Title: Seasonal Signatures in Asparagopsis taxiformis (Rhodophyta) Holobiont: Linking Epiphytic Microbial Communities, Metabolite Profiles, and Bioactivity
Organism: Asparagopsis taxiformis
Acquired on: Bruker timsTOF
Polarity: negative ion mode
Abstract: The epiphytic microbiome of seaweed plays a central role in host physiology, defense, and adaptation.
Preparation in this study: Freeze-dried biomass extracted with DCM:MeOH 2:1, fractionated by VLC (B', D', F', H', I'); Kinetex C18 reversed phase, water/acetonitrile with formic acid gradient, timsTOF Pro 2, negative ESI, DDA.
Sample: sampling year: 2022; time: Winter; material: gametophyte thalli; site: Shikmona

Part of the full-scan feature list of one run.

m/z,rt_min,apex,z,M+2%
143.9157,0.27,1.7e3,-,-
114.9338,0.27,1.4e3,-,-
535.0067,0.50,2.8e3,-,-
300.8025,0.53,2.8e3,-,-
611.1677,0.53,2.8e3,-,-
220.9307,0.56,3.3e3,-,-
236.9927,0.60,3.1e3,-,-
509.0507,0.60,2.9e3,-,-
117.0046,0.63,2.6e3,-,-
115.0251,0.63,2.4e3,-,-
198.8403,0.63,2.3e3,-,-
517.0044,0.63,2.3e3,-,-
302.9894,0.63,2.2e3,-,-
274.9943,0.66,2.6e3,-,-
160.9769,0.66,2.6e3,-,-
202.8360,0.68,2.1e3,-,-
140.9193,0.68,1.8e3,-,-
142.9174,0.72,2.0e3,-,-
718.3151,0.77,1.3e3,-,-
117.9288,0.81,1.9e3,-,-
300.8546,0.91,1.8e3,-,-
320.8646,0.95,1.3e3,-,-
344.8520,1.19,1.4e3,-,-
148.9620,1.20,2.0e3,-,-
252.8936,1.27,1.3e3,-,-
291.8701,1.31,1.7e3,-,-
256.8911,1.36,3.0e3,-,-
261.8924,1.39,1.5e3,-,-
352.8399,1.39,1.4e3,-,-
344.8516,1.41,1.3e3,-,-
198.9538,1.44,1.4e3,-,-
283.8828,1.48,1.0e3,-,-
285.8786,1.50,1.6e3,-,-
232.8971,1.51,1.5e3,-,-
190.9188,1.53,1.8e3,-,-
324.8561,1.53,1.4e3,-,-
100.9733,1.53,1.3e3,-,-
344.8522,1.55,1.4e3,-,-
219.9072,1.58,1.8e3,-,-
282.8709,1.67,1.7e3,-,-
280.9055,1.70,1.4e3,-,-
332.8450,1.70,1.1e3,-,-
234.9763,1.72,1.3e3,-,-
388.8348,1.87,2.3e3,-,-
252.8932,1.89,1.9e3,-,-
173.0135,1.91,1.1e3,-,-
306.8976,1.99,1.3e3,-,-
305.8751,2.04,1.6e3,-,-
322.8632,2.15,2.5e3,-,-
338.8618,2.22,1.2e3,-,-
285.8793,2.27,1.8e3,-,-
143.9157,2.32,1.5e3,-,-
198.9539,2.39,1.6e3,-,-
252.8929,2.40,1.7e3,-,-
428.8264,2.40,1.4e3,-,-
294.9045,2.47,1.1e3,-,-
280.9044,2.51,1.2e3,-,-
255.9019,2.58,1.7e3,-,-
285.8789,2.70,1.2e3,-,-
338.8611,2.78,1.2e3,-,-
218.0068,2.94,1.2e3,-,-
428.8278,3.06,1.6e3,-,-
280.8745,3.14,1.0e3,-,-
143.9158,3.19,1.4e3,-,-
264.9260,3.36,2.1e3,-,-
285.8788,3.36,1.2e3,-,-
255.2335,3.52,1.7e3,-,-
256.8909,3.54,1.6e3,-,-
140.9781,3.55,1.2e3,-,-
116.9507,3.62,1.7e3,-,-
134.9235,3.67,1.9e3,-,-
198.9541,3.71,1.5e3,-,-
338.8615,3.71,1.1e3,-,-
143.9156,3.81,1.6e3,-,-
494.7991,3.83,1.6e3,-,-
291.8964,3.93,1.4e3,-,-
304.9186,3.95,1.3e3,-,-
195.9062,3.96,1.7e3,-,-
246.9300,3.96,1.5e3,-,-
256.8912,3.96,1.3e3,-,-
114.9342,3.96,1.2e3,-,-
255.9021,3.96,1.2e3,-,-
235.9055,3.98,2.3e3,-,-
346.8477,4.03,1.5e3,-,-
308.8845,4.12,1.7e3,-,-
434.8450,4.14,2.4e3,-,-
291.8964,4.14,1.7e3,-,-
255.9020,4.14,1.3e3,-,-
494.7990,4.15,1.5e3,-,-
244.9058,4.15,1.4e3,-,-
176.8953,4.17,1.0e3,-,-
262.9078,4.20,2.0e3,-,-
344.8788,4.22,1.4e3,-,-
255.1144,4.24,2.4e3,-,-
204.9710,4.26,1.1e3,-,-
420.1880,4.29,3.4e3,-,-
514.3269,4.36,1.4e3,-,-
531.2555,4.38,2.5e3,-,-
487.3064,4.38,2.4e3,-,-
533.2538,4.38,2.3e3,-,-
579.2422,4.38,2.1e3,-,-
246.9305,4.41,1.4e3,-,-
511.3507,4.44,1.5e3,-,-
437.1933,4.46,2.5e3,-,-
361.8673,4.46,1.4e3,-,-
376.9075,4.46,1.2e3,-,-
306.8979,4.50,2.4e3,-,-
198.9542,4.53,1.4e3,-,-
416.8426,4.56,1.5e3,-,-
364.8745,4.58,1.5e3,-,-
255.2334,4.58,1.4e3,-,-
270.9432,4.68,1.2e3,-,-
424.7535,4.70,3.0e3,-,-
428.7494,4.70,2.8e3,-,-
682.3492,4.70,1.6e3,-,-
397.2236,4.74,1.8e3,-,-
344.8783,4.74,1.3e3,-,-
500.8159,4.75,2.1e3,-,-
416.6818,4.79,3.3e3,-,-
412.6859,4.79,3.2e3,-,-
127.0034,4.82,2.0e3,-,-
204.9711,4.84,1.3e3,-,-
253.0936,4.86,1.6e3,-,-
399.2392,4.88,1.7e3,-,-
506.8333,4.91,1.1e3,-,-
246.9299,4.93,1.3e3,-,-
172.8432,4.95,1.6e3,-,-
344.8776,4.99,1.2e3,-,-
381.2287,5.06,2.6e3,-,-
204.9712,5.08,1.4e3,-,-
367.2129,5.14,2.4e3,-,-
299.0452,5.15,2.7e3,-,-
116.9508,5.17,1.2e3,-,-
383.2441,5.24,1.5e3,-,-
476.0057,5.26,2.7e3,-,-
141.0559,5.26,1.5e3,-,-
474.0053,5.26,1.5e3,-,-
204.9713,5.26,1.3e3,-,-
194.0628,5.26,1.3e3,-,-
339.0038,5.30,1.6e3,-,-
291.8959,5.30,1.1e3,-,-
253.0935,5.32,1.3e3,-,-
144.9650,5.34,1.8e3,-,-
241.0757,5.36,2.5e3,-,-
381.2292,5.36,1.5e3,-,-
446.6471,5.38,3.1e3,-,-
301.0526,5.38,2.4e3,-,-
506.8332,5.38,1.4e3,-,-
480.1748,5.42,3.1e3,-,-
454.1769,5.44,1.6e3,-,-
461.1154,5.48,2.9e3,-,-
393.1018,5.48,2.8e3,-,-
377.1588,5.48,2.4e3,-,-
365.2337,5.50,2.0e3,-,-
329.2340,5.52,2.1e3,-,-
208.0784,5.52,2.1e3,-,-
343.2495,5.52,1.9e3,-,-
138.9110,5.54,1.2e3,-,-
544.5772,5.64,2.5e3,-,-
536.5851,5.64,2.4e3,-,-
246.9429,5.64,1.2e3,-,-
253.0935,5.66,1.6e3,-,-
195.1391,5.72,1.2e3,-,-
612.7972,5.73,1.2e3,-,-
144.9756,5.75,2.8e3,-,-
364.8749,5.78,1.4e3,-,-
255.2333,5.78,1.4e3,-,-
161.1004,5.82,1.6e3,-,-
500.8159,5.89,2.3e3,-,-
365.2337,5.89,1.9e3,-,-
195.9061,5.89,1.4e3,-,-
344.8784,5.92,1.4e3,-,-
291.8963,5.96,1.9e3,-,-
248.0813,5.96,1.8e3,-,-
165.1289,5.96,1.7e3,-,-
204.9710,5.99,1.6e3,-,-
497.1684,6.01,1.6e3,-,-
612.7975,6.02,1.6e3,-,-
416.8426,6.04,2.8e3,-,-
125.0246,6.06,2.2e3,-,-
335.2229,6.06,1.4e3,-,-
246.9429,6.08,1.6e3,-,-
352.8643,6.08,1.6e3,-,-
311.2236,6.08,1.6e3,-,-
204.9136,6.10,3.4e3,-,-
246.9315,6.12,1.6e3,-,-
313.2390,6.12,1.4e3,-,-
209.1552,6.14,3.1e3,-,-
246.8990,6.14,1.3e3,-,-
377.1061,6.15,3.1e3,-,-
367.2499,6.15,1.7e3,-,-
277.1446,6.19,1.3e3,-,-
178.9033,6.19,1.2e3,-,-
320.7419,6.23,3.0e3,-,-
166.9577,6.23,1.9e3,-,-
376.9072,6.23,1.6e3,-,-
576.5005,6.23,1.5e3,-,-
318.7438,6.24,2.8e3,-,-
138.9108,6.24,1.3e3,-,-
286.8914,6.26,1.3e3,-,-
220.1471,6.28,2.1e3,-,-
269.2126,6.33,2.2e3,-,-
350.8710,6.34,3.0e3,-,-
246.8991,6.34,1.6e3,-,-
246.9304,6.34,1.1e3,-,-
506.8331,6.36,2.7e3,-,-
244.9063,6.38,2.7e3,-,-
545.2531,6.39,2.3e3,-,-
270.9429,6.39,1.6e3,-,-
310.8784,6.43,2.8e3,-,-
364.8748,6.43,1.4e3,-,-
546.8253,6.43,1.2e3,-,-
456.8353,6.45,1.7e3,-,-
118.9270,6.46,1.2e3,-,-
338.2340,6.48,1.6e3,-,-
244.8752,6.50,1.9e3,-,-
310.9355,6.50,1.7e3,-,-
335.2231,6.50,1.4e3,-,-
184.9682,6.51,1.8e3,-,-
551.2532,6.53,2.8e3,-,-
185.1552,6.55,2.0e3,-,-
271.2285,6.57,2.9e3,-,-
525.2836,6.59,2.3e3,-,-
717.1744,6.61,2.6e3,-,-
631.2381,6.61,2.5e3,-,-
609.2570,6.63,2.2e3,-,-
115.0401,6.66,2.8e3,-,-
423.1407,6.66,1.4e3,-,-
350.2340,6.68,3.4e3,-,-
246.8984,6.73,1.4e3,-,-
227.2020,6.73,1.4e3,-,-
577.2678,6.75,3.2e3,-,-
637.2267,6.78,3.3e3,-,-
703.1975,6.78,2.3e3,-,-
679.1849,6.80,1.8e3,-,-
687.1818,6.85,1.8e3,-,-
709.2274,6.90,2.6e3,-,-
351.1622,6.90,2.4e3,-,-
457.1256,6.90,1.6e3,-,-
293.2130,6.93,2.7e3,-,-
318.2183,6.98,2.7e3,-,-
683.2455,7.01,2.5e3,-,-
433.2602,7.03,3.3e3,-,-
635.2252,7.03,2.1e3,-,-
613.2443,7.06,3.0e3,-,-
503.2398,7.06,2.9e3,-,-
475.3461,7.09,2.3e3,-,-
593.2385,7.09,2.2e3,-,-
505.3021,7.11,3.1e3,-,-
299.0449,7.11,1.9e3,-,-
290.1569,7.17,1.9e3,-,-
397.2270,7.19,3.1e3,-,-
144.9649,7.19,1.3e3,-,-
288.2265,7.27,1.2e3,-,-
745.2059,7.29,1.2e3,-,-
400.8685,7.33,2.8e3,-,-
244.9061,7.33,1.6e3,-,-
140.9783,7.37,2.4e3,-,-
440.8606,7.37,1.3e3,-,-
469.2821,7.39,2.0e3,-,-
379.1927,7.41,2.3e3,-,-
331.2287,7.41,1.7e3,-,-
222.9151,7.41,1.6e3,-,-
310.8788,7.43,1.8e3,-,-
292.1643,7.43,1.6e3,-,-
312.9149,7.45,2.5e3,-,-
162.9602,7.45,2.1e3,-,-
100.9857,7.45,2.0e3,-,-
286.8915,7.45,1.2e3,-,-
204.9135,7.47,2.1e3,-,-
785.3726,7.48,1.5e3,-,-
737.3330,7.50,2.9e3,-,-
523.3056,7.53,2.8e3,-,-
867.2705,7.57,3.3e3,-,-
605.2981,7.57,3.3e3,-,-
354.3016,7.57,2.3e3,-,-
393.2318,7.59,2.2e3,-,-
659.2874,7.63,1.8e3,-,-
417.2110,7.65,1.5e3,-,-
339.2550,7.66,1.7e3,-,-
144.9647,7.66,1.6e3,-,-
419.2475,7.70,2.0e3,-,-
246.8986,7.76,1.6e3,-,-
469.2853,7.76,1.6e3,-,-
138.9106,7.76,1.2e3,-,-
402.3016,7.78,2.1e3,-,-
463.3068,7.80,3.3e3,-,-
243.1970,7.80,2.3e3,-,-
299.2598,7.81,1.9e3,-,-
352.8627,7.87,1.2e3,-,-
286.8912,7.87,1.1e3,-,-
419.2804,7.91,2.6e3,-,-
481.2969,7.91,2.2e3,-,-
323.1999,7.97,2.3e3,-,-
309.2053,7.97,2.1e3,-,-
383.1753,7.97,1.7e3,-,-
789.2889,8.07,2.5e3,-,-
787.2904,8.07,2.5e3,-,-
367.1635,8.07,1.7e3,-,-
419.1518,8.11,2.6e3,-,-
529.2979,8.11,1.4e3,-,-
265.2176,8.13,2.0e3,-,-
797.4611,8.14,1.9e3,-,-
803.4437,8.14,1.7e3,-,-
170.8448,8.14,1.3e3,-,-
669.4742,8.16,2.3e3,-,-
903.5141,8.18,2.0e3,-,-
134.9732,8.20,1.9e3,-,-
118.9268,8.22,1.4e3,-,-
331.2877,8.24,1.5e3,-,-
443.1418,8.26,2.8e3,-,-
675.4348,8.26,2.1e3,-,-
653.3756,8.28,1.2e3,-,-
511.3283,8.30,2.8e3,-,-
439.3217,8.32,3.1e3,-,-
773.5210,8.34,1.4e3,-,-
456.2305,8.38,3.0e3,-,-
345.2833,8.38,2.3e3,-,-
116.9726,8.38,1.5e3,-,-
809.4975,8.38,1.2e3,-,-
236.1059,8.38,1.2e3,-,-
489.2687,8.45,1.7e3,-,-
469.2385,8.47,1.9e3,-,-
513.3443,8.47,1.2e3,-,-
783.5264,8.49,2.7e3,-,-
343.2679,8.51,2.3e3,-,-
872.4908,8.51,1.6e3,-,-
403.2882,8.53,1.4e3,-,-
723.5046,8.53,1.3e3,-,-
327.1796,8.58,1.4e3,-,-
174.8412,8.60,1.4e3,-,-
369.2809,8.62,1.4e3,-,-
172.9581,8.65,1.9e3,-,-
829.4769,8.67,1.6e3,-,-
487.1942,8.67,1.3e3,-,-
365.2187,8.70,2.1e3,-,-
118.9268,8.70,2.0e3,-,-
665.3947,8.72,3.4e3,-,-
577.2667,8.72,1.7e3,-,-
807.4930,8.74,3.3e3,-,-
465.2246,8.74,2.1e3,-,-
669.4632,8.77,2.7e3,1,-
781.4664,8.77,2.6e3,-,-
270.2523,8.77,1.5e3,-,-
481.3304,8.80,2.5e3,-,-
534.3811,8.80,2.5e3,-,-
489.1908,8.80,1.5e3,-,-
517.2911,8.80,1.5e3,-,-
470.2611,8.80,1.1e3,-,-
477.2813,8.82,1.8e3,-,-
608.4162,8.82,1.5e3,-,-
521.2198,8.84,1.9e3,-,-
368.3172,8.84,1.8e3,-,-
170.8452,8.84,1.6e3,-,-
404.2937,8.84,1.2e3,-,-
154.9475,8.87,1.9e3,-,-
681.3219,8.87,1.7e3,-,-
677.2762,8.87,1.2e3,-,-
783.4811,8.89,2.3e3,-,-
297.2440,8.89,1.7e3,-,-
468.2339,8.89,1.7e3,-,-
887.5737,8.89,1.3e3,-,-
403.2887,8.89,1.2e3,-,-
239.0603,8.92,2.8e3,-,-
857.5005,8.92,2.6e3,-,-
496.2824,8.92,2.4e3,-,-
367.1626,8.92,1.9e3,-,-
411.2593,8.92,1.9e3,-,-
935.4197,8.92,1.5e3,-,-
523.2161,8.92,1.2e3,-,-
621.4060,8.95,3.2e3,-,-
293.2495,8.95,2.0e3,-,-
332.2947,8.95,1.2e3,-,-
476.2762,8.98,2.0e3,-,-
666.3029,8.98,2.0e3,-,-
353.2160,8.98,1.8e3,-,-
586.4152,9.01,2.8e3,-,-
425.1858,9.04,1.6e3,-,-
170.8451,9.04,1.4e3,-,-
556.3012,9.07,1.2e3,-,-
447.2381,9.10,2.8e3,-,-
588.3415,9.10,2.4e3,-,-
637.4336,9.13,2.9e3,-,-
331.2657,9.13,2.4e3,-,-
755.6407,9.16,2.8e3,-,-
815.5887,9.16,2.5e3,-,-
587.4532,9.16,2.4e3,-,-
654.4627,9.16,1.4e3,-,-
783.5266,9.19,1.9e3,-,-
127.0016,9.19,1.2e3,-,-
816.5930,9.25,1.3e3,-,-
837.4822,9.25,1.3e3,-,-
640.4616,9.28,1.6e3,-,-
221.1550,9.31,2.4e3,-,-
299.0274,9.31,1.8e3,-,-
441.2630,9.37,3.3e3,-,-
590.3387,9.37,1.4e3,-,-
435.2972,9.37,1.3e3,-,-
555.3906,9.43,2.2e3,-,-
975.3579,9.47,1.8e3,-,-
